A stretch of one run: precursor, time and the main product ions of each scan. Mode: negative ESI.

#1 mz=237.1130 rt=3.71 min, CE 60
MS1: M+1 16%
50-100%: 75.3414,75.5702,92.3411,94.6258,109.1225,162.2173.

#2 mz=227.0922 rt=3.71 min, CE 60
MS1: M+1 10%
50-100%: 61.9866,66.5458,80.9636,84.5443,92.3417,113.6291,138.6937,215.6591. 15-50%: 50.0601,58.2962.

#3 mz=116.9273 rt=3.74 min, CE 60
50-100%: 99.9244. 0-15%: 52.0548,84.8979,100.9244,110.9299,116.9273.

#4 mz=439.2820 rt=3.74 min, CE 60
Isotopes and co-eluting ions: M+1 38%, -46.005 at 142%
50-100%: 61.9869. 15-50%: 57.8971,134.0358,430.0693. 0-15%: 54.0344.

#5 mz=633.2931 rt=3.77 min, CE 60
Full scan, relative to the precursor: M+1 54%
50-100%: 61.0663,61.9870,77.0493,89.0414,229.9437,340.2582,360.3428,609.2954. 15-50%: 116.9797.

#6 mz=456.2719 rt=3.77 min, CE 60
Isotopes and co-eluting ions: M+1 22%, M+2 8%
50-100%: 61.9869. 0-15%: 76.0094,79.9560,80.9637,96.9586,209.1862,271.1198,288.8357,319.7134.

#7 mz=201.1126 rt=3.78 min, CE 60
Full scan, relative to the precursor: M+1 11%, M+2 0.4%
50-100%: 57.0331,79.0060,117.0684,139.1115,173.0517.

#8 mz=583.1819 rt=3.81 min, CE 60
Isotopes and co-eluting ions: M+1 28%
50-100%: 61.9869,96.9588. 15-50%: 64.9075,79.9560,108.0204,251.0711,540.5119. 0-15%: 80.9639,84.0904,96.9008,98.9545,237.7799,306.7672,520.2823.

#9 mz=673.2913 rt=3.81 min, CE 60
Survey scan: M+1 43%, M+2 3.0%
50-100%: 79.9560,80.9637. 0-15%: 52.9842,93.9715,234.2591.

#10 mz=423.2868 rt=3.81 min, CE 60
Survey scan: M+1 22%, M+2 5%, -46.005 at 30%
50-100%: 61.9869. 0-15%: 53.9467,79.9560,80.9636,95.0487.

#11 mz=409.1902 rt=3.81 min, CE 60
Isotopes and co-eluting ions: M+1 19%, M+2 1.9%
50-100%: 80.9637. 15-50%: 79.9558. 0-15%: 61.9869,105.9560,120.9044,145.0378.

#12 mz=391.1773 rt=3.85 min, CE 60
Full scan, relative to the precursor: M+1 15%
50-100%: 79.9559,80.9637,109.0283. 15-50%: 137.0233. 0-15%: 61.9868,75.0098,91.0173,189.0242,343.7183.

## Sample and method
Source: Rattus norvegicus
MS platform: Thermo Q Exactive Orbitrap
Run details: treatment: normal saline (CCl4 model control); material: feces; health: CCl4-induced liver fibrosis; time: 2 weeks; concentration: 0.90%
Study: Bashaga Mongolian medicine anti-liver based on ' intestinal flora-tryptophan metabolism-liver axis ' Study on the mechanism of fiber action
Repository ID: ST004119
